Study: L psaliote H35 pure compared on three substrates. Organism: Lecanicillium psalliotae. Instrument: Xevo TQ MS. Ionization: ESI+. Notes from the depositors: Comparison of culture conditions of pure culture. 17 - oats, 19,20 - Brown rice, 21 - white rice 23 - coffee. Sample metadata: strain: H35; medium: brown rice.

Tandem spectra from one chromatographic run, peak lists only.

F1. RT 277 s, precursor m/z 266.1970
```text
173.1043 (43)
181.0479 (100)
185.0584 (18)
221.1308 (20)
233.1271 (20)
238.0804 (26)
239.1517 (41)
241.1707 (26)
242.0765 (51)
242.1080 (27)
248.0880 (20)
248.1248 (31)
251.0166 (37)
251.0691 (36)
```

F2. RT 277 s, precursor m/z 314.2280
```text
152.0716 (10)
206.0390 (8)
208.1692 (27)
226.1428 (18)
257.0760 (9)
268.2647 (15)
278.1748 (23)
278.2476 (26)
284.2583 (21)
296.1860 (100)
296.2590 (35)
297.1880 (28)
297.2574 (16)
300.1502 (10)
```

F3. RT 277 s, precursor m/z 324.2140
```text
268.0715 (12)
278.2492 (20)
280.2646 (21)
281.0840 (12)
295.0634 (12)
295.0948 (17)
296.0515 (18)
296.0710 (47)
297.0737 (27)
306.2455 (14)
307.0629 (16)
307.0936 (12)
309.0771 (100)
310.0778 (22)
```

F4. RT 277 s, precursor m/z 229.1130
```text
160.0981 (18)
172.0999 (100)
173.1064 (51)
```

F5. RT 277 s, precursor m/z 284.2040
```text
148.0551 (10)
172.0981 (7)
173.1068 (47)
174.1116 (8)
239.0679 (9)
239.1546 (59)
240.1537 (11)
266.0454 (7)
266.2451 (16)
267.0660 (39)
267.1492 (66)
268.0670 (18)
269.1651 (100)
270.1677 (17)
```

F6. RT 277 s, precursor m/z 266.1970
```text
172.0968 (14)
173.1063 (12)
181.0497 (7)
185.1077 (8)
207.0913 (7)
223.1168 (7)
228.1353 (7)
239.1552 (23)
241.1687 (16)
249.1361 (12)
251.0187 (100)
251.1032 (10)
251.1575 (6)
252.0197 (15)
```

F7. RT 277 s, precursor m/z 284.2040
```text
173.1068 (48)
185.1078 (8)
239.1542 (52)
241.1681 (14)
249.1345 (11)
255.1026 (10)
256.0995 (9)
266.2506 (9)
267.0642 (50)
267.1491 (52)
268.1515 (13)
269.1657 (100)
270.1342 (9)
270.1661 (15)
```

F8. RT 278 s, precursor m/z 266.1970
```text
171.0913 (3)
173.1077 (4)
185.1075 (4)
225.0607 (3)
239.1535 (5)
241.0496 (3)
241.0867 (4)
241.1699 (6)
248.0892 (4)
249.1443 (3)
251.0187 (100)
252.0212 (9)
```

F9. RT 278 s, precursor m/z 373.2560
```text
159.0926 (5)
161.1075 (5)
174.1156 (39)
175.1194 (7)
231.1843 (10)
244.1928 (27)
245.2006 (100)
246.2046 (24)
301.1856 (4)
302.1985 (21)
303.2022 (7)
310.2779 (3)
358.2604 (11)
359.2664 (4)
```

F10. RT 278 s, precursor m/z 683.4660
```text
109.0651 (58)
135.0438 (10)
180.0648 (23)
262.1071 (14)
274.1084 (20)
278.2490 (11)
288.1228 (100)
289.1258 (23)
296.2587 (30)
314.2686 (29)
342.2627 (21)
343.2650 (7)
360.2729 (34)
665.3972 (10)
```

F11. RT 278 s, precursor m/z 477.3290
```text
154.0845 (2)
194.1202 (2)
362.1454 (1)
381.1537 (2)
416.2765 (5)
417.2800 (2)
423.1087 (1)
435.1492 (2)
439.1105 (1)
450.1625 (1)
459.3095 (1)
460.3276 (2)
462.1838 (6)
477.3316 (100)
```

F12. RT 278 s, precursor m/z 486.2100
```text
223.0353 (11)
223.0448 (22)
331.0644 (44)
341.0471 (79)
359.0610 (35)
369.0403 (16)
373.0937 (25)
373.1281 (15)
429.0631 (24)
430.0826 (10)
440.2001 (13)
467.2103 (18)
468.2037 (22)
486.2124 (100)
```

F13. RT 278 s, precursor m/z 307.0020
```text
251.0179 (100)
252.0213 (14)
279.0493 (12)
```

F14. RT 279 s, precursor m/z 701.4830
```text
109.0657 (40)
135.0429 (81)
140.0680 (32)
154.0847 (51)
262.1153 (32)
274.1031 (48)
288.1245 (100)
289.1260 (29)
314.2731 (38)
360.2760 (75)
378.0916 (46)
405.0108 (38)
640.1968 (49)
684.1931 (32)
```

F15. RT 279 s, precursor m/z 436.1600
```text
95.0495 (19)
257.1173 (25)
283.0948 (29)
284.1002 (13)
300.1233 (100)
301.1281 (24)
321.0796 (14)
326.1005 (17)
342.1325 (74)
343.1314 (28)
392.1805 (18)
398.1057 (17)
399.1009 (18)
419.1055 (13)
```

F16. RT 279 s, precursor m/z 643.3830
```text
159.0648 (38)
216.1223 (100)
217.1254 (30)
367.0828 (18)
377.0662 (68)
378.0638 (28)
391.0834 (45)
423.1136 (36)
429.2197 (42)
430.2279 (18)
435.0735 (19)
471.0913 (31)
485.1085 (18)
624.2040 (23)
```

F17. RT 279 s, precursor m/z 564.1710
```text
154.0821 (19)
154.0929 (19)
325.0709 (11)
349.0635 (18)
351.0867 (11)
367.0836 (24)
386.1792 (10)
491.1982 (13)
493.2030 (16)
519.2774 (17)
545.2564 (12)
546.2415 (100)
547.2462 (29)
548.2518 (12)
```

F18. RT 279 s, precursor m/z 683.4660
```text
109.0635 (81)
135.0391 (20)
154.0858 (16)
180.0642 (17)
262.1071 (31)
274.1109 (20)
278.2393 (18)
288.1223 (100)
289.1299 (23)
296.2538 (42)
314.2697 (36)
342.2604 (35)
360.2737 (27)
666.1854 (18)
```

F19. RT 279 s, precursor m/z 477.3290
```text
188.0832 (12)
235.0716 (10)
270.2954 (10)
333.0457 (8)
366.0484 (8)
367.0828 (9)
383.1143 (12)
434.1299 (7)
434.1653 (10)
449.1638 (9)
459.3273 (9)
462.1748 (16)
463.1049 (7)
477.3306 (100)
```

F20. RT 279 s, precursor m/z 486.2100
```text
273.1975 (24)
331.0573 (25)
337.0656 (16)
341.0482 (100)
359.0482 (23)
365.0673 (29)
378.1461 (16)
393.0624 (16)
401.0689 (16)
408.0870 (16)
409.0849 (20)
411.0576 (15)
429.0655 (50)
468.1912 (27)
```

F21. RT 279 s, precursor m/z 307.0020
```text
223.1054 (11)
237.0901 (9)
249.0559 (9)
251.0202 (100)
251.0549 (8)
252.0173 (11)
279.0634 (17)
280.0728 (10)
281.0794 (20)
282.0761 (27)
283.0533 (9)
289.1955 (8)
290.1404 (12)
291.0620 (15)
```

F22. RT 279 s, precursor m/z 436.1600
```text
95.0495 (14)
180.0639 (14)
241.0821 (15)
258.1133 (14)
283.0931 (32)
300.1241 (65)
301.1248 (18)
325.1100 (11)
326.1003 (13)
342.1320 (100)
343.1369 (26)
343.1493 (13)
350.1165 (10)
420.1288 (15)
```

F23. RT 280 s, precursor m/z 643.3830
```text
216.1231 (70)
349.0681 (42)
367.0828 (57)
377.0665 (100)
391.0699 (48)
409.0966 (54)
423.1078 (81)
424.1122 (48)
425.0741 (53)
425.1028 (43)
453.0762 (66)
471.1000 (58)
485.1197 (57)
627.3078 (46)
```

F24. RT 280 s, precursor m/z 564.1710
```text
154.0864 (11)
309.0766 (9)
323.0517 (15)
323.0903 (14)
324.0607 (11)
325.0708 (11)
338.0804 (8)
339.0832 (20)
349.0726 (10)
351.0860 (12)
367.0811 (100)
368.0827 (16)
395.0771 (33)
396.0868 (9)
```

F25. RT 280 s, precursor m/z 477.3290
```text
172.1000 (25)
322.1501 (19)
325.0670 (20)
365.0619 (21)
406.1662 (20)
418.1454 (33)
419.2093 (21)
432.2868 (22)
437.1239 (19)
459.2192 (38)
460.3183 (19)
462.2050 (23)
462.2420 (23)
477.3304 (100)
```

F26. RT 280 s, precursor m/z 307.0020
```text
223.0731 (37)
225.0567 (19)
249.0537 (35)
251.0186 (100)
251.0872 (26)
272.1304 (31)
279.0644 (19)
280.0787 (28)
281.0735 (25)
281.0875 (26)
282.0826 (22)
289.1888 (94)
290.1366 (59)
291.1074 (32)
```

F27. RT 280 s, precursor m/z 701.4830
```text
109.0648 (52)
135.0440 (65)
180.0642 (21)
274.1054 (62)
288.1262 (56)
296.2597 (42)
314.2739 (28)
342.2678 (39)
360.2750 (100)
361.0952 (34)
667.2104 (28)
683.3926 (26)
683.4164 (34)
685.2658 (21)
```

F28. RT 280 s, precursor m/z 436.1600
```text
95.0495 (24)
180.0645 (21)
241.0853 (15)
257.1176 (17)
283.0963 (24)
300.1205 (72)
301.1271 (18)
325.1090 (15)
339.0832 (18)
342.1326 (100)
343.1363 (30)
367.0794 (46)
395.0776 (14)
412.1056 (14)
```

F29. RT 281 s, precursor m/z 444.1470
```text
195.0553 (14)
250.0151 (4)
251.1178 (25)
252.1246 (5)
269.1274 (4)
279.1131 (50)
280.1150 (8)
297.1214 (6)
334.1547 (9)
380.1601 (100)
381.1636 (25)
382.1676 (4)
402.0986 (7)
428.0767 (6)
```

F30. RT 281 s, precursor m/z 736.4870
```text
601.3264 (30)
602.3273 (7)
619.3385 (72)
620.3434 (27)
621.3443 (5)
636.3635 (100)
637.3655 (40)
638.3538 (4)
693.4096 (29)
694.4120 (14)
696.1846 (6)
736.4807 (4)
```
